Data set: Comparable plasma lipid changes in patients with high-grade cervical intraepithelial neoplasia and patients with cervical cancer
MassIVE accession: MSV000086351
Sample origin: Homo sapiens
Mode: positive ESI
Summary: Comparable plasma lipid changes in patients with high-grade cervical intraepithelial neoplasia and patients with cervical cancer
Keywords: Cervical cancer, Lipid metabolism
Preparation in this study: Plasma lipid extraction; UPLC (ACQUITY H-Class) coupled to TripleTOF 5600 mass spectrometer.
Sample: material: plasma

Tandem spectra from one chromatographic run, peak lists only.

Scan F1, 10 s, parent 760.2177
-----
760.167  164
760.199  279
760.214  606
760.222  508
760.234  557
760.261  164
760.409  115
760.436  393
760.448  442
760.456  720
760.463  999
760.475  557
760.491  393
760.588  115
-----

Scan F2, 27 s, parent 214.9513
-----
131.081  411
159.114  206
173.092  411
173.120  206
173.127  705
196.915  294
198.130  294
214.950  587
214.954  999
-----

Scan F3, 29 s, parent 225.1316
-----
169.096  216
183.118  270
225.130  540
225.135  999
-----

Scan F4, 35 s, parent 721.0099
-----
712.401  50
718.761  50
721.002  999
721.013  852
-----

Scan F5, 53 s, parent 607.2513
-----
136.990  54
221.087  54
297.865  54
309.113  54
309.118  277
309.145  54
382.903  54
456.863  54
461.399  54
607.243  331
607.247  777
607.250  554
607.253  500
607.257  999
-----

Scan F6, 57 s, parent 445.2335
-----
59.063  85
316.256  85
341.012  85
429.081  85
445.230  999
445.236  608
-----

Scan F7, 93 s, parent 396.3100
-----
217.184  49
233.913  49
263.036  49
277.145  49
294.179  98
295.183  49
296.136  49
307.049  49
307.265  49
309.187  49
309.254  49
310.191  49
310.923  49
396.308  999
-----

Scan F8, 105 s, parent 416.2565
-----
133.087  85
151.096  85
319.273  349
319.280  999
319.288  739
319.298  391
336.292  259
336.300  523
336.305  565
336.313  782
336.321  476
416.250  174
416.256  302
416.262  476
-----

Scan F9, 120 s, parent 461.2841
-----
59.061  304
356.971  98
362.133  98
366.205  98
461.282  999
-----

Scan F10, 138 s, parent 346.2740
-----
59.061  51
329.007  211
346.270  737
346.276  999
-----

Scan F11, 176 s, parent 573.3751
-----
59.061  48
555.364  96
573.374  999
573.381  495
-----

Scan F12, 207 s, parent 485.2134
-----
59.061  54
440.947  109
441.250  109
485.213  999
-----

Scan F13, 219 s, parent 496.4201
-----
88.118  98
479.382  201
479.388  299
496.414  950
496.424  999
-----

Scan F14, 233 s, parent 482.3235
-----
341.293  771
341.298  890
341.304  999
341.314  445
341.324  554
465.379  554
482.322  999
-----

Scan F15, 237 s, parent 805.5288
-----
104.104  54
805.517  999
805.537  722
-----

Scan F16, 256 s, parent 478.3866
-----
88.109  440
88.113  601
88.118  328
88.124  220
478.380  935
478.386  660
478.393  999
-----

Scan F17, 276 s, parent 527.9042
-----
221.135  74
519.380  263
519.397  303
519.873  74
526.255  74
527.900  844
527.909  999
-----

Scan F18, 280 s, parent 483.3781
-----
59.064  49
340.206  152
474.845  98
474.852  152
474.858  201
474.867  348
474.879  152
475.360  98
483.372  700
483.378  798
483.384  999
-----

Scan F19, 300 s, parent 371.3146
-----
59.060  98
129.051  348
129.054  401
147.056  98
147.065  201
241.171  98
241.182  201
259.192  250
371.309  852
371.318  999
-----

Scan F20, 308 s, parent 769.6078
-----
322.206  50
729.592  101
769.602  686
769.610  898
769.618  999
-----

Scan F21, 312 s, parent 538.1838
-----
147.082  61
281.045  122
281.066  189
283.050  250
505.094  122
505.113  189
521.122  250
521.134  250
521.144  189
521.522  128
538.176  999
538.189  560
-----

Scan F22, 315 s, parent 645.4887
-----
59.062  47
645.485  999
645.496  621
-----

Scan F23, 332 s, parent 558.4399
-----
88.115  76
514.919  151
549.891  151
558.436  999
-----

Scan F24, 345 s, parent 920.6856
-----
177.108  54
544.841  54
710.809  54
747.848  54
796.750  54
797.903  54
803.324  54
811.586  54
814.846  54
832.819  54
920.675  445
920.684  999
920.697  445
-----

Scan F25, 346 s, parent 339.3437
-----
256.967  70
322.315  70
335.296  35
339.344  999
-----

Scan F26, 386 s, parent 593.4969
-----
584.929  298
593.499  999
-----

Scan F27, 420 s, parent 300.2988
-----
83.079  49
89.057  98
133.086  98
283.162  201
283.169  999
283.176  749
283.959  49
283.975  49
289.110  49
-----

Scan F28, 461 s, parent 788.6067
-----
730.516  359
730.523  535
730.543  535
730.554  359
788.607  999
788.615  903
-----

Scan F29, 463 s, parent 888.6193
-----
830.526  205
830.542  465
830.550  465
830.566  720
830.578  620
830.599  410
830.615  205
888.610  999
888.622  839
-----

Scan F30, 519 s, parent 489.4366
-----
59.062  117
430.396  57
431.364  202
431.382  698
431.388  379
489.436  999
489.443  706
-----

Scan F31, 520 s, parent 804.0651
-----
745.553  718
746.533  577
746.552  999
746.568  718
802.049  282
-----

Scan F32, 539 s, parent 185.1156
-----
58.064  39
84.084  78
124.984  78
125.022  78
170.094  78
185.115  999
-----

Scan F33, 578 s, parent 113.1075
-----
58.074  49
69.035  201
69.045  49
70.878  49
71.029  49
84.083  49
84.089  49
85.000  49
85.079  49
95.069  49
113.107  500
113.110  999
-----

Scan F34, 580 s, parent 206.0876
-----
57.068  54
146.918  168
149.018  109
149.021  554
150.022  500
150.025  999
150.034  223
150.046  109
206.085  168
-----

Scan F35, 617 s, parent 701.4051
-----
161.115  48
660.280  48
667.630  48
679.257  48
683.383  48
701.396  545
701.403  999
701.414  946
-----

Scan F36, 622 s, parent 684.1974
-----
429.099  97
667.473  150
667.513  97
684.188  642
684.207  999
-----

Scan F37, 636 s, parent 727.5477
-----
137.131  40
585.547  40
586.495  40
586.515  124
586.526  165
586.543  124
727.546  999
727.554  746
-----

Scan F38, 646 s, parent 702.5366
-----
133.092  28
177.111  28
337.263  28
338.273  87
339.282  56
343.952  28
364.262  28
365.266  28
366.149  28
366.258  28
460.292  28
680.730  59
702.534  999
-----

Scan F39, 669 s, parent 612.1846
-----
228.220  49
281.052  49
355.084  49
357.051  49
357.075  49
371.241  49
489.070  49
552.093  49
612.183  999
612.190  950
-----

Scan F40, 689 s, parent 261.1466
-----
59.064  999
85.104  999
149.019  999
151.065  999
158.997  999
174.939  999
177.069  999
177.082  999
185.086  999
199.077  999
200.015  999
200.969  999
201.025  999
201.075  999
-----

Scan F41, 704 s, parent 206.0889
-----
57.070  93
146.916  145
149.018  331
149.023  383
150.020  191
150.023  523
150.028  999
-----

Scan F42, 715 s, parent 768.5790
-----
129.060  57
709.511  57
725.302  57
733.583  57
768.569  942
768.581  999
768.589  942
-----

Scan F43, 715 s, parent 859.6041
-----
146.982  48
794.586  96
801.604  149
859.600  999
859.612  595
-----

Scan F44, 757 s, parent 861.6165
-----
157.089  50
861.606  883
861.614  999
861.627  733
-----

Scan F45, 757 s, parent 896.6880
-----
838.607  474
838.615  263
838.623  366
838.635  999
838.644  366
896.685  695
-----

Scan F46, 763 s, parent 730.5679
-----
244.189  64
337.265  64
589.541  64
589.554  129
589.561  129
589.647  64
596.204  64
608.814  64
721.158  135
730.564  999
-----

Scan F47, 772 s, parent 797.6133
-----
59.064  71
184.078  71
789.617  109
789.625  145
797.609  448
797.617  999
-----

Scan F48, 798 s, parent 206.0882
-----
55.057  49
146.916  152
149.018  201
149.021  401
149.026  348
149.030  250
150.018  299
150.023  700
150.028  999
150.032  250
206.089  299
-----

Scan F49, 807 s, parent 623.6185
-----
59.062  65
59.069  101
623.610  726
623.617  999
-----

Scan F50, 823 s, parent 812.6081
-----
184.070  304
794.650  196
812.602  804
812.618  999
-----

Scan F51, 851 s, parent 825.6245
-----
766.565  83
813.669  110
814.697  83
825.614  953
825.622  696
825.630  999
-----

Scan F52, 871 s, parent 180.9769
-----
98.974  201
122.972  201
122.983  152
139.993  152
139.998  299
140.003  299
163.991  98
180.976  999
-----

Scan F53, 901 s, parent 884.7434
-----
184.072  53
573.474  106
884.737  999
884.746  834
-----

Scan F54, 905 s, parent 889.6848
-----
872.729  161
889.673  830
889.682  999
889.695  757
-----

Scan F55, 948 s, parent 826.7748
-----
351.899  50
551.509  100
552.495  155
553.508  155
826.769  789
826.777  999
-----

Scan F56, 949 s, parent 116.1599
-----
72.081  50
74.099  999
-----

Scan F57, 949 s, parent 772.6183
-----
772.503  102
772.554  102
772.574  209
772.586  525
772.593  520
772.609  683
772.617  999
772.633  678
772.641  576
772.660  209
772.699  158
772.719  158
772.774  102
773.037  51
-----

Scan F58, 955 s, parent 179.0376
-----
120.971  233
120.976  458
120.982  308
120.986  308
137.999  458
138.002  383
138.007  233
162.000  308
179.038  999
-----

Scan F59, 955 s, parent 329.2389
-----
98.984  152
98.989  299
174.987  250
251.000  250
252.989  201
252.994  250
253.000  348
329.243  999
-----

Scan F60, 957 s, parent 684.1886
-----
429.095  107
667.555  107
684.179  999
684.190  833
684.198  779
-----

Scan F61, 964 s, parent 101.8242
-----
58.070  185
60.048  999
60.084  857
72.081  109
74.097  355
74.099  406
74.103  206
-----

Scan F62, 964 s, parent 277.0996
-----
59.068  150
217.049  150
219.000  233
277.101  999
-----

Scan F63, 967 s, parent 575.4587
-----
59.066  261
575.464  999
-----

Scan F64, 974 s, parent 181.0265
-----
122.968  336
122.976  445
139.966  282
139.995  608
139.998  890
140.001  554
163.966  336
163.995  391
181.023  999
-----

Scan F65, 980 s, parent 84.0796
-----
55.063  53
84.080  999
84.082  940
-----

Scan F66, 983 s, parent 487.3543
-----
429.256  321
429.265  426
429.271  321
429.277  286
429.294  182
487.359  999
-----

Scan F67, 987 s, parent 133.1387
-----
58.067  38
58.076  38
72.083  75
86.098  75
87.099  192
87.104  192
87.112  38
88.028  38
89.060  75
115.126  75
116.138  75
133.138  612
133.141  999
-----

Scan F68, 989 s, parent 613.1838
-----
335.148  163
613.176  717
613.187  999
-----

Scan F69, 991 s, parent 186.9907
-----
104.990  233
104.993  616
105.000  233
127.955  383
145.096  233
169.963  924
169.967  999
169.970  841
169.974  533
186.988  841
186.991  999
-----

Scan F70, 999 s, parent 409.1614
-----
167.030  47
244.953  73
268.999  47
392.293  47
409.158  511
409.163  999
-----

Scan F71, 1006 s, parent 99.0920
-----
54.987  999
58.033  277
58.069  999
99.095  860
-----

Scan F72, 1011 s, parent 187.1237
-----
88.027  121
104.991  239
104.994  239
127.958  239
143.967  78
145.097  121
169.961  360
169.968  760
187.121  439
187.124  999
-----

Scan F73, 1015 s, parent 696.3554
-----
696.017  109
696.174  163
696.230  109
696.330  282
696.341  445
696.349  999
696.360  717
696.367  999
696.375  662
696.397  282
696.416  163
696.438  282
696.513  109
696.543  217
-----

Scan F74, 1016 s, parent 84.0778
-----
84.042  54
84.055  54
84.079  999
84.085  722
84.087  777
-----

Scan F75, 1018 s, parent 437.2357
-----
181.019  178
377.130  232
377.198  178
437.234  999
-----

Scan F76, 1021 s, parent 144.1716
-----
59.063  201
60.047  250
60.055  98
84.083  98
102.090  250
102.093  152
102.133  98
144.171  999
-----

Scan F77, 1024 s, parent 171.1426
-----
53.040  244
72.045  487
89.069  999
89.076  755
114.982  487
-----

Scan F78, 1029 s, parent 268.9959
-----
104.989  304
104.991  696
128.956  196
186.991  999
186.997  500
187.003  402
187.036  196
251.963  402
268.992  901
-----

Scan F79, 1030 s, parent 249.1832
-----
132.137  355
161.093  311
249.181  999
-----

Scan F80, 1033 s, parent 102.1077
-----
58.066  185
58.070  171
60.048  999
60.084  860
74.098  358
-----

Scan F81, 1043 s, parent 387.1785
-----
59.061  339
105.071  203
302.148  203
304.967  237
387.179  999
-----

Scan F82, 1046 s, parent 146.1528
-----
58.069  47
58.083  47
69.043  47
72.083  47
86.094  47
86.097  93
86.102  93
87.100  47
100.110  93
100.116  93
104.994  93
128.071  93
146.149  476
146.153  999
-----

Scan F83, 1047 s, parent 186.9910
-----
88.021  160
104.988  211
104.994  211
105.032  160
127.951  211
127.956  314
127.966  160
145.097  211
169.963  896
169.968  999
186.989  948
-----

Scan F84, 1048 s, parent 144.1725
-----
59.059  54
60.045  168
60.053  168
102.092  331
102.096  277
144.169  608
144.174  999
-----

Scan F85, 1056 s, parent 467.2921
-----
183.019  171
409.218  171
467.289  999
467.298  563
-----

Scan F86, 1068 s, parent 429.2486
-----
59.060  130
59.066  130
429.247  999
-----

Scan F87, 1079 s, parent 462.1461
-----
341.014  229
429.077  192
429.089  192
429.097  267
445.095  154
445.116  766
445.128  462
445.134  346
462.141  999
462.147  654
-----

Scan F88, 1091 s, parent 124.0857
-----
82.995  75
83.000  192
83.060  38
105.953  38
107.050  38
110.999  38
124.086  999
-----

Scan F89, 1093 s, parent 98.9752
-----
54.990  114
54.997  73
58.066  151
58.073  114
71.066  114
72.042  114
80.990  77
98.975  999
-----

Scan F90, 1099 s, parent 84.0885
-----
83.999  32
84.046  98
84.080  800
84.082  999
84.087  433
-----

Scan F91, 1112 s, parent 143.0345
-----
59.063  607
82.995  392
82.999  607
84.080  803
101.008  607
101.103  999
101.108  803
101.112  803
101.951  607
143.037  607
-----
